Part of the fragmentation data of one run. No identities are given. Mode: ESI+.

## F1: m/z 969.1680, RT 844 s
(232.068, 100)|(794.912, 72)|(442.271, 66)|(482.194, 66)|(693.311, 59)

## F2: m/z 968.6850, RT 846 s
(439.226, 100)|(904.661, 30)|(665.432, 18)|(314.972, 16)

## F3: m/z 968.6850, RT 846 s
(559.121, 100)|(939.172, 59)|(309.205, 39)|(629.093, 25)|(796.649, 24)

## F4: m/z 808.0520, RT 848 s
(808.054, 100)|(756.522, 18)|(118.085, 10)|(568.038, 9)|(473.330, 8)|(83.084, 7)|(196.131, 6)|(575.870, 6)|(761.541, 6)|(535.491, 6)|(790.645, 6)|(289.169, 5)|(475.013, 5)|(536.475, 5)|(599.492, 5)

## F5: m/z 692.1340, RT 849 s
(539.330, 100)|(310.141, 90)|(424.337, 78)|(629.452, 76)|(608.366, 66)|(101.114, 49)|(262.149, 49)|(573.859, 49)|(308.078, 46)|(437.917, 44)

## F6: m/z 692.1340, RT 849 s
(692.139, 100)|(281.148, 9)|(547.389, 6)|(357.071, 4)|(499.344, 4)

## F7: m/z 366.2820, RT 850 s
(326.002, 100)|(326.971, 61)|(324.994, 46)|(144.952, 36)|(233.162, 29)|(327.004, 22)|(335.181, 22)|(255.141, 21)|(326.339, 21)|(251.125, 19)|(321.168, 19)|(326.359, 19)|(185.119, 18)|(320.050, 18)|(254.187, 17)|(284.303, 17)|(325.273, 17)

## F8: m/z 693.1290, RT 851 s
(525.881, 100)|(658.509, 82)|(411.277, 67)|(439.397, 60)|(221.218, 49)|(472.299, 36)|(652.367, 36)

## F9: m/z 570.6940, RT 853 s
(133.087, 100)|(412.406, 62)|(103.038, 53)|(553.465, 47)|(301.239, 40)|(293.215, 38)|(296.183, 38)|(470.450, 34)|(501.004, 34)|(89.057, 33)|(560.635, 33)|(371.228, 31)

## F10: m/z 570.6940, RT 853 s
(389.253, 100)|(133.089, 89)|(510.469, 64)|(360.382, 62)|(134.091, 51)|(403.379, 44)|(133.081, 42)|(371.220, 42)|(183.055, 40)|(251.203, 40)|(552.453, 40)

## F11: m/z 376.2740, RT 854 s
(119.082, 100)|(124.130, 100)|(150.132, 92)|(235.134, 92)|(267.148, 92)|(100.969, 88)|(227.122, 88)|(199.133, 83)|(318.234, 75)

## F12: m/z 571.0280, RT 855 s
(203.128, 100)|(282.294, 75)|(373.241, 61)|(553.771, 55)|(478.329, 50)|(536.432, 48)|(281.298, 39)|(177.111, 38)|(343.336, 38)|(327.200, 36)|(347.246, 36)|(507.402, 32)|(531.475, 32)

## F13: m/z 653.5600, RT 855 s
(157.097, 100)|(421.366, 81)|(356.313, 78)|(489.475, 75)|(221.129, 72)|(431.069, 63)|(221.089, 56)|(430.085, 56)

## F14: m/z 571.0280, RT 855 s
(553.442, 100)|(371.227, 98)|(211.137, 78)|(156.985, 56)|(490.957, 54)|(116.053, 51)|(560.289, 51)|(309.261, 49)|(372.228, 49)|(434.154, 44)

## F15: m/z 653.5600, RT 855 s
(509.392, 100)|(73.049, 39)|(653.559, 35)|(597.329, 32)|(208.030, 30)|(574.425, 27)|(582.419, 27)|(407.011, 26)|(635.519, 26)|(147.061, 24)|(415.034, 22)|(591.559, 22)|(603.415, 22)

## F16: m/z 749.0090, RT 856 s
(749.006, 100)|(671.765, 7)|(709.460, 4)|(186.122, 4)|(726.511, 3)|(447.282, 3)|(744.673, 3)|(309.281, 3)|(551.497, 3)|(628.403, 3)|(705.620, 3)

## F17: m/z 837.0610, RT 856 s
(837.065, 100)|(312.250, 5)|(606.487, 4)|(166.141, 4)|(430.093, 4)|(781.566, 4)

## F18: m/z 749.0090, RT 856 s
(749.012, 100)|(446.302, 10)|(711.035, 6)|(678.452, 5)|(119.961, 5)|(705.502, 5)|(704.509, 4)|(694.262, 3)|(562.011, 3)|(117.088, 3)|(282.102, 3)|(684.419, 3)|(640.603, 3)|(665.409, 3)|(385.221, 3)|(666.908, 3)

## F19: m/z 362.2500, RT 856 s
(291.120, 100)|(321.234, 82)|(326.279, 82)|(189.003, 62)|(121.097, 53)|(362.251, 53)

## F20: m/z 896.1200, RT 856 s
(896.109, 100)|(816.592, 13)|(818.467, 11)|(672.993, 8)|(666.799, 8)|(576.363, 7)|(578.952, 6)|(792.124, 6)|(892.574, 6)|(878.611, 6)|(652.398, 5)|(873.610, 5)

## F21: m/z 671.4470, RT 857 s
(467.330, 100)|(497.378, 79)|(409.760, 53)|(620.437, 50)|(499.336, 45)|(59.045, 42)|(611.397, 42)|(173.112, 39)|(513.318, 39)|(625.283, 37)|(333.224, 34)|(429.081, 34)|(604.363, 34)|(438.774, 31)|(441.319, 29)|(467.311, 29)

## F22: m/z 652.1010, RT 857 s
(251.241, 100)|(561.355, 55)|(518.660, 50)|(388.229, 44)|(612.418, 39)|(324.315, 35)|(272.003, 33)|(625.382, 30)|(139.069, 29)|(221.087, 29)|(387.281, 29)|(635.605, 29)|(321.681, 27)|(402.977, 27)|(493.346, 27)|(533.322, 27)|(607.361, 27)

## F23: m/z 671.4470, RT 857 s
(477.362, 100)|(81.076, 97)|(430.086, 90)|(461.852, 90)|(326.219, 67)|(133.090, 65)|(409.265, 62)|(378.182, 60)|(100.109, 57)|(583.956, 55)|(176.135, 52)|(600.481, 52)|(627.435, 52)|(441.311, 47)|(476.995, 47)|(387.234, 45)|(459.290, 45)

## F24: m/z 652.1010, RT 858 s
(226.105, 100)|(291.864, 80)|(142.941, 78)|(243.088, 63)|(551.328, 61)|(648.914, 61)|(281.181, 57)|(525.431, 54)|(331.096, 52)|(518.423, 50)|(186.116, 43)|(189.144, 43)|(550.364, 41)|(221.079, 39)|(341.013, 39)|(350.680, 39)|(463.280, 39)

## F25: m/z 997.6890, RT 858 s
(997.678, 100)|(673.264, 10)|(845.580, 9)|(914.206, 6)|(854.567, 6)|(338.236, 6)|(648.764, 5)|(934.463, 5)|(419.040, 5)|(607.539, 5)

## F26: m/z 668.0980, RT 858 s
(270.200, 100)|(223.140, 87)|(400.994, 83)|(655.921, 83)|(626.971, 80)|(332.317, 70)|(370.259, 67)|(652.021, 67)|(311.296, 63)|(249.990, 60)|(611.473, 60)

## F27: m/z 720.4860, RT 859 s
(561.468, 100)|(676.985, 95)|(687.776, 93)|(590.370, 85)|(357.418, 71)|(410.324, 66)|(156.134, 54)|(346.207, 49)|(417.372, 44)

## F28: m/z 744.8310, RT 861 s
(744.839, 100)|(670.399, 19)|(248.164, 14)|(293.196, 13)|(727.607, 11)|(670.425, 10)|(527.822, 10)|(562.302, 9)|(614.895, 9)|(707.387, 9)|(331.210, 8)|(393.215, 8)

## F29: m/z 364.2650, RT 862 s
(346.254, 100)|(319.166, 85)|(126.978, 64)|(319.148, 60)|(324.988, 53)|(235.094, 47)|(364.264, 40)|(239.112, 38)

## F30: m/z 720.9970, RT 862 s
(721.007, 100)|(661.443, 84)|(683.124, 81)|(578.580, 78)|(622.638, 78)|(416.153, 66)|(697.450, 66)|(301.080, 63)|(330.229, 63)|(606.357, 63)|(245.117, 59)|(621.409, 56)

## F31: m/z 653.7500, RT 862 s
(608.382, 100)|(647.959, 61)|(549.445, 54)|(551.319, 39)|(245.225, 37)|(287.276, 37)|(529.013, 37)|(608.704, 37)|(475.452, 33)|(535.384, 33)

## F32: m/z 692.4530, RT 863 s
(692.452, 100)|(186.126, 60)|(559.099, 58)|(549.370, 48)|(652.286, 43)|(222.146, 38)|(175.135, 35)|(449.284, 31)|(679.650, 31)|(388.182, 28)|(540.398, 28)|(653.492, 28)

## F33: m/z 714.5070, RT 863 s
(305.239, 100)|(273.176, 97)|(279.203, 84)|(298.907, 84)|(677.431, 81)|(173.088, 77)|(669.088, 77)|(467.308, 74)|(632.964, 71)|(696.525, 71)|(386.251, 65)|(474.801, 58)|(629.298, 58)|(665.443, 58)|(673.384, 58)

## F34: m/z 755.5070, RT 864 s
(755.500, 100)|(374.204, 39)|(443.335, 24)|(482.827, 24)|(606.022, 20)|(708.642, 20)|(657.291, 19)|(587.011, 18)|(601.642, 18)|(742.420, 18)|(219.154, 16)|(237.124, 16)|(397.250, 15)|(577.343, 15)|(710.666, 15)

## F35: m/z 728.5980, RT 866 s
(728.599, 100)|(374.316, 18)|(392.292, 15)|(192.134, 14)|(405.354, 14)|(709.471, 14)|(87.083, 13)|(601.545, 13)|(646.936, 13)|(211.188, 13)|(387.199, 13)|(392.331, 13)|(635.613, 13)

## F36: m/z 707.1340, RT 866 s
(707.131, 100)|(375.169, 67)|(663.447, 43)|(546.285, 31)|(313.062, 30)|(394.305, 23)|(601.433, 23)|(372.763, 21)|(607.341, 21)|(611.987, 21)|(615.398, 16)|(650.734, 16)|(275.193, 14)|(511.272, 14)|(641.573, 14)|(661.438, 14)

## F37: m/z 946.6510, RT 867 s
(946.655, 100)|(919.539, 8)|(298.702, 7)|(538.949, 6)|(507.058, 6)|(910.625, 6)|(266.106, 6)|(906.132, 6)

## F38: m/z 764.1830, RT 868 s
(283.253, 100)|(317.144, 96)|(717.451, 96)|(632.954, 92)|(644.690, 88)|(764.174, 81)|(101.067, 77)|(415.312, 77)|(440.003, 77)|(506.513, 77)|(568.171, 77)|(724.988, 77)|(344.076, 69)

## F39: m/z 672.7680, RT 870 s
(487.170, 100)|(417.268, 91)|(419.271, 91)|(609.452, 76)|(631.467, 73)|(655.549, 70)|(561.409, 61)|(655.568, 61)|(667.091, 61)|(295.091, 58)|(259.092, 55)|(640.423, 55)

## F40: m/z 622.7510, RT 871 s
(177.119, 100)|(591.488, 85)|(495.845, 41)|(214.115, 37)|(438.278, 30)|(401.299, 29)|(321.057, 27)|(343.210, 27)|(433.391, 26)|(580.417, 26)|(581.462, 26)|(177.108, 25)|(446.239, 25)|(519.403, 25)

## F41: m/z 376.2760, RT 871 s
(215.095, 100)|(145.111, 24)|(133.068, 22)|(315.149, 19)|(145.068, 17)|(214.848, 17)|(264.062, 17)|(146.000, 15)|(331.194, 15)|(164.039, 14)|(336.227, 14)

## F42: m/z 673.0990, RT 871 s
(617.894, 100)|(198.142, 42)|(632.631, 42)|(491.279, 39)|(191.107, 36)|(266.186, 36)|(614.390, 36)|(584.250, 34)|(411.343, 32)

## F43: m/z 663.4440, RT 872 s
(608.391, 100)|(588.396, 67)|(608.413, 64)|(551.328, 59)|(100.105, 50)|(546.537, 50)|(151.075, 48)|(608.356, 48)|(196.167, 46)|(603.528, 46)|(254.203, 44)|(608.536, 42)|(636.400, 40)|(150.038, 39)|(295.105, 37)|(623.449, 37)|(231.064, 35)|(263.090, 35)|(282.972, 35)|(551.313, 35)|(607.392, 35)

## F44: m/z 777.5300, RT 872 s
(777.535, 100)|(623.259, 7)|(755.823, 6)|(358.200, 5)|(676.579, 5)|(723.487, 5)|(288.179, 4)

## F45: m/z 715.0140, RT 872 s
(692.488, 100)|(431.776, 85)|(527.418, 81)|(544.502, 72)|(445.807, 68)|(570.372, 55)|(345.225, 53)|(483.323, 51)|(498.341, 51)|(256.162, 49)|(692.786, 49)|(459.284, 47)|(702.455, 45)|(462.266, 40)|(629.370, 38)|(688.769, 38)

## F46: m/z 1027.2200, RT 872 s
(1027.219, 100)|(797.485, 8)|(904.941, 7)|(609.742, 6)|(901.908, 5)

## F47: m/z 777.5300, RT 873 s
(777.524, 100)|(723.455, 8)|(728.998, 6)|(375.465, 6)|(633.426, 6)|(586.403, 5)|(763.388, 5)|(341.018, 5)|(692.447, 5)|(755.510, 5)|(224.122, 4)|(609.751, 4)|(728.978, 4)|(696.135, 4)|(750.245, 4)|(566.367, 4)

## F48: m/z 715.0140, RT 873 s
(715.010, 100)|(173.154, 13)|(697.061, 12)|(447.292, 11)|(101.101, 10)

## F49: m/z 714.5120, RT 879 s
(673.440, 100)|(585.401, 73)|(231.208, 59)|(232.897, 59)|(330.057, 51)|(633.473, 51)|(523.274, 49)|(631.943, 49)|(240.079, 46)|(702.683, 46)|(216.923, 44)|(702.952, 44)

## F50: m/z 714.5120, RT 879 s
(714.512, 100)|(692.137, 12)|(144.925, 8)|(341.003, 8)|(620.721, 7)|(581.548, 7)|(64.982, 7)|(503.292, 6)|(607.572, 6)|(123.113, 5)|(496.301, 5)|(670.527, 5)

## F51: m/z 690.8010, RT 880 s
(495.328, 100)|(134.096, 86)|(554.872, 75)|(284.267, 65)|(662.440, 61)|(307.144, 55)|(608.952, 51)|(353.009, 45)|(650.557, 45)|(333.209, 41)|(387.221, 41)|(444.797, 39)|(470.974, 39)|(445.270, 37)|(620.377, 37)|(663.459, 37)|(385.247, 35)|(463.298, 35)|(560.930, 35)|(607.197, 35)|(620.889, 35)

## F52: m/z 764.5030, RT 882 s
(584.416, 100)|(432.104, 72)|(486.515, 48)|(223.893, 44)|(374.109, 39)|(373.108, 34)|(353.199, 30)|(80.947, 28)|(362.967, 28)|(574.407, 28)|(375.100, 26)|(447.297, 23)|(718.532, 22)|(690.427, 20)

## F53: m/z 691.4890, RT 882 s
(169.049, 100)|(541.912, 68)|(331.118, 61)|(505.335, 59)|(518.992, 59)|(656.575, 55)|(220.068, 45)|(447.475, 45)|(551.369, 45)|(678.500, 45)|(505.275, 41)|(632.584, 41)

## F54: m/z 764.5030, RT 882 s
(557.783, 100)|(559.471, 95)|(562.376, 82)|(417.225, 55)|(657.165, 52)|(751.097, 52)|(261.091, 45)|(701.307, 45)|(702.281, 43)|(462.241, 41)|(480.479, 41)|(597.069, 41)

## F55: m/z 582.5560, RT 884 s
(281.297, 100)|(299.305, 65)|(282.285, 57)|(537.537, 44)|(282.274, 28)|(299.326, 20)|(538.521, 20)|(283.279, 19)|(282.299, 17)|(554.331, 16)|(554.527, 12)|(450.498, 11)|(554.374, 10)|(562.355, 10)|(184.996, 9)|(222.122, 8)|(327.919, 8)|(276.961, 8)|(300.307, 8)|(107.965, 7)|(253.254, 7)|(272.270, 7)

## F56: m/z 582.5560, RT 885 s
(282.280, 100)|(299.310, 75)|(538.541, 73)|(281.294, 69)|(537.525, 64)|(537.542, 49)|(299.297, 33)|(283.280, 28)|(519.549, 16)|(515.254, 11)|(282.309, 8)|(582.548, 8)|(300.297, 7)|(399.136, 6)|(554.360, 6)|(133.079, 6)|(173.080, 6)|(413.125, 6)|(327.340, 6)|(519.524, 6)|(526.383, 6)|(542.941, 6)

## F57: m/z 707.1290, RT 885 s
(707.129, 100)|(663.473, 30)|(451.679, 13)|(663.430, 11)|(588.406, 10)|(486.821, 9)|(607.383, 8)|(244.161, 7)|(551.318, 7)|(175.133, 7)|(491.150, 7)|(616.380, 6)|(172.978, 5)|(210.167, 5)|(392.144, 5)|(537.170, 5)|(607.402, 5)|(661.385, 5)|(607.428, 5)|(614.745, 5)|(661.540, 5)

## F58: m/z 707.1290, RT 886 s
(707.129, 100)|(637.414, 26)|(505.331, 16)|(683.440, 12)|(602.403, 11)|(628.781, 11)|(173.120, 9)|(311.322, 9)|(607.389, 9)|(663.437, 9)|(663.459, 8)|(228.200, 8)|(232.146, 8)|(295.160, 8)|(429.220, 8)|(497.195, 8)|(511.235, 8)|(624.953, 8)|(661.435, 8)

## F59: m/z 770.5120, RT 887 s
(640.954, 100)|(353.120, 65)|(517.432, 65)|(290.205, 56)|(449.086, 56)|(590.047, 53)

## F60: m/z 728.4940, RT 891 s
(243.944, 100)|(669.426, 83)|(515.378, 61)|(292.122, 56)|(728.487, 56)|(216.097, 54)|(438.780, 54)|(333.281, 51)|(547.334, 49)|(687.456, 49)|(724.529, 49)|(627.381, 44)

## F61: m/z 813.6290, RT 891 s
(813.625, 100)|(628.465, 6)|(609.413, 5)|(344.745, 4)|(531.354, 3)|(621.430, 3)|(663.690, 3)|(768.410, 3)

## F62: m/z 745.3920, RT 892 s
(728.484, 100)|(346.960, 51)|(699.432, 48)|(365.151, 40)|(183.213, 35)|(700.441, 34)|(280.228, 32)|(700.406, 32)|(122.933, 31)|(517.335, 31)|(529.863, 31)|(555.216, 31)|(195.084, 29)|(231.058, 29)|(733.190, 29)|(441.068, 28)|(662.966, 28)|(672.005, 28)|(740.948, 28)

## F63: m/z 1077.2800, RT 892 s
(1077.276, 100)|(925.597, 42)|(760.507, 36)|(629.110, 34)|(884.774, 28)|(726.744, 24)|(223.086, 19)|(1068.812, 17)|(318.906, 16)|(429.111, 16)|(862.924, 16)|(223.059, 14)|(335.887, 14)

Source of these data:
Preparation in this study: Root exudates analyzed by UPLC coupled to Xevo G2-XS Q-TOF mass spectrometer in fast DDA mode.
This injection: run type: pooled QC
Title: CoverCrop RootExudates LCMS/MS DDA
